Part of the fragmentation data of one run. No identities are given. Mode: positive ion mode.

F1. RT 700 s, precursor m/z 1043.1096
978.890 111
903.766 102
770.842 257
707.645 225
707.613 142
706.640 220
634.865 122
554.195 109
430.911 175
399.284 107
363.924 122
362.926 999
354.897 111
301.216 96
265.966 199
226.950 639
220.092 111
217.107 98

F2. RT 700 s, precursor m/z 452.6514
450.485 845
446.709 826
419.247 749
408.461 711
385.237 769
301.140 749
287.306 730
255.092 692
242.279 769
231.262 999
227.135 711
218.037 730
208.062 692
199.097 884
187.041 980
155.070 788
140.960 711
129.057 864

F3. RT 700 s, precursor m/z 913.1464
911.597 89
885.501 115
855.814 85
676.898 91
608.873 103
556.760 91
509.945 109
496.566 139
495.566 386
494.566 999
494.438 99
480.556 91
356.080 101
265.961 107
242.928 99
226.950 787
158.960 87
90.975 83

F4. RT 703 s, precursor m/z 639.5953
637.380 552
636.423 201
636.376 350
606.359 241
593.588 390
591.289 197
571.568 197
570.318 495
569.324 999
401.935 254
336.953 223
336.920 201
319.295 223
303.105 223
298.014 193
291.092 298
226.951 521
155.070 232

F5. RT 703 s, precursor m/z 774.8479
772.878 103
772.609 90
772.488 383
771.485 765
708.650 95
707.636 339
706.779 131
706.630 999
653.474 109
575.307 82
498.903 144
452.527 107
430.916 86
362.935 123
341.188 90
268.900 86
226.950 339
158.964 137

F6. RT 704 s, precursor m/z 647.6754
645.362 128
631.481 164
630.480 330
629.474 373
560.397 409
559.398 999
558.394 146
547.383 137
530.387 134
529.388 121
518.392 335
507.371 148
407.267 159
401.934 159
394.270 168
362.931 127
352.264 150
295.149 128

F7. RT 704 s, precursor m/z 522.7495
520.844 257
520.573 999
520.336 263
519.839 321
519.321 345
516.906 263
491.271 310
455.313 415
438.113 263
388.852 356
271.317 251
270.315 818
265.164 269
251.255 304
226.958 315
216.931 269
184.975 251
107.091 315

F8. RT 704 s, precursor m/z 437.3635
435.286 999
435.225 983
409.338 564
406.722 629
377.304 613
353.076 613
305.176 645
298.990 613
254.060 580
212.238 629
184.882 580
169.105 580

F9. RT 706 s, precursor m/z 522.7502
520.587 999
520.330 375
520.294 408
503.297 366
486.296 525
484.345 375
388.846 600
366.137 383
352.392 441
324.904 391
320.870 400
270.316 974
268.293 350
218.922 366
204.963 350
184.892 400
133.086 441
93.908 375

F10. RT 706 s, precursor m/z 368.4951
366.130 306
324.328 336
313.335 999
312.364 291
312.322 634
309.214 291
307.262 388
301.213 291
256.263 529
238.247 313
201.070 328
200.191 351
187.056 321
135.000 283
130.159 321
129.983 328
116.100 306
78.966 306

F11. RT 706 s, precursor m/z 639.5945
635.433 682
593.586 635
569.532 383
569.320 999
558.250 476
554.322 448
450.248 439
444.248 420
310.311 812
284.266 420
283.303 579
271.146 420
266.965 486
265.972 401
235.135 401
226.949 635
125.054 401
108.082 401

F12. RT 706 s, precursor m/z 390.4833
388.230 762
388.132 660
371.228 694
349.259 592
349.068 610
342.203 846
335.741 728
324.044 762
315.208 880
314.852 592
294.725 643
261.130 830
256.996 728
184.980 728
184.892 999
126.072 694

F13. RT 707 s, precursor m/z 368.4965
366.362 460
323.256 460
313.335 438
312.320 999
309.203 404
301.050 528
300.964 393
257.276 516
256.261 887
252.872 528
231.064 483
228.970 505
200.977 427
187.067 561
169.048 427
142.089 584
130.161 505

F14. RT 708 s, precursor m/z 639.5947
637.357 554
593.587 752
575.382 475
570.316 475
569.304 999
553.288 692
546.768 494
511.554 494
433.904 594
327.351 465
305.138 494
265.959 643
218.104 534
186.086 485
171.058 663
158.962 554
122.092 514
113.067 574

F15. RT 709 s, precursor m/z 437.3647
434.286 999
415.296 475
394.405 574
374.261 337
371.178 462
351.119 562
320.866 662
303.118 537
300.972 549
265.975 600
252.881 637
243.085 450
200.092 487
136.977 537

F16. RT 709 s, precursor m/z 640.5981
640.593 593
638.396 666
638.208 666
570.312 489
569.310 635
541.278 479
514.231 541
469.951 447
369.082 437
317.969 437
312.290 468
310.314 770
309.315 437
284.264 760
270.979 447
247.125 583
226.956 718
122.094 999

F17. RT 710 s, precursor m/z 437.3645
435.287 999
435.228 605
435.131 394
434.352 605
434.285 486
395.411 394
394.389 579
364.316 566
351.060 644
311.296 552
300.961 618
254.285 618
243.290 539
231.077 552
197.973 605
165.091 539
122.096 579

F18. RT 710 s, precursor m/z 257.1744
255.159 721
255.111 524
239.112 622
238.091 671
219.125 753
215.895 639
213.135 999
213.039 835
202.087 639
195.142 721
195.106 655
186.121 671
184.102 835
177.057 786
173.108 671
170.966 737
146.096 901
134.086 769

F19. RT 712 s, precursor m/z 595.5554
595.554 259
593.861 264
593.330 323
549.126 278
526.300 428
525.284 999
442.305 244
353.184 278
334.328 239
325.062 244
310.342 229
294.935 259
253.069 234
243.122 438
226.952 611
217.112 338
188.974 244
158.965 283

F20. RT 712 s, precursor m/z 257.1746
255.181 745
255.146 709
255.121 999
186.083 690
185.037 999

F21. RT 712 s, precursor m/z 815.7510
813.612 593
750.922 478
675.796 520
669.501 562
574.830 624
430.927 531
430.899 666
412.165 541
394.413 478
385.241 541
362.935 604
307.220 583
304.971 458
272.981 583
226.950 999
186.121 489
159.965 510
158.964 843

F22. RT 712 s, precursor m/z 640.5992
640.595 460
638.548 411
638.418 363
610.391 435
593.593 661
570.323 701
569.311 435
507.141 661
473.833 355
437.879 395
420.218 427
311.312 524
310.306 758
271.143 371
252.888 460
226.952 999
162.014 371
159.967 451

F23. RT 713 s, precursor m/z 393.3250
391.816 792
391.304 999
391.208 830
378.311 792
349.197 679
327.177 717
325.276 660
323.119 773
227.962 924
226.941 547
190.102 754
161.910 773
158.965 868
121.010 849
118.868 660

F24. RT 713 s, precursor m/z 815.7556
813.484 331
802.587 240
770.885 250
706.613 362
681.531 250
634.876 326
612.928 245
583.883 250
545.939 255
498.895 362
489.898 245
431.135 270
362.926 398
329.239 245
294.936 331
287.183 245
266.971 331
226.950 999

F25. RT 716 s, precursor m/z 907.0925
905.568 203
904.569 173
903.673 96
903.565 278
770.851 219
702.866 135
661.312 181
634.882 148
576.268 123
575.261 104
498.901 229
494.561 225
430.912 253
362.927 207
265.953 98
227.955 107
226.951 999
158.964 194

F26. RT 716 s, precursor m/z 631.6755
629.364 200
628.405 106
617.463 111
498.905 193
494.960 104
447.099 115
430.914 427
429.121 119
363.926 121
362.925 784
358.165 100
353.759 106
341.235 142
294.939 149
229.120 117
226.950 999
158.961 417
122.095 257

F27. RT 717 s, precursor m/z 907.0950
905.560 101
904.571 229
903.566 239
902.737 89
770.847 205
703.874 81
702.870 129
676.883 69
661.303 125
634.878 144
523.281 96
498.901 131
494.563 326
430.920 139
362.925 232
294.937 87
226.951 999
158.966 132

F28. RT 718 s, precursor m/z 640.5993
638.699 573
638.393 591
637.616 478
637.449 530
637.388 469
637.343 495
625.521 408
593.591 660
570.327 426
569.312 990
537.910 452
488.769 400
391.180 408
310.318 426
283.259 999
226.954 487
158.967 426
130.160 417

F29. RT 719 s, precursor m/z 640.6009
638.597 375
637.751 437
620.375 392
595.601 392
594.607 410
573.927 383
571.280 419
567.325 410
458.829 375
377.210 401
375.200 419
310.308 999
298.976 375
283.258 713
273.155 383
269.974 383
245.155 392
226.950 722

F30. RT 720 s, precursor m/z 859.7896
815.463 333
793.568 347
790.879 307
789.335 327
528.860 307
498.912 327
494.562 307
475.140 347
456.262 340
441.297 380
441.078 327
362.923 453
336.123 313
311.920 327
294.953 539
257.132 400
226.949 999
158.964 726

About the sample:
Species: Cyanobacteria
Acquired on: maXis
Preparation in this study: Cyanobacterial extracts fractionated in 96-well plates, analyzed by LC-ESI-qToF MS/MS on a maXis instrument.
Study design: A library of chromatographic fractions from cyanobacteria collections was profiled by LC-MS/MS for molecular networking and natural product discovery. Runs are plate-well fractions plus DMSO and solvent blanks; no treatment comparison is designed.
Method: LC-ESI-qToF MS/MS, maXis
Study: Cyanobacteria
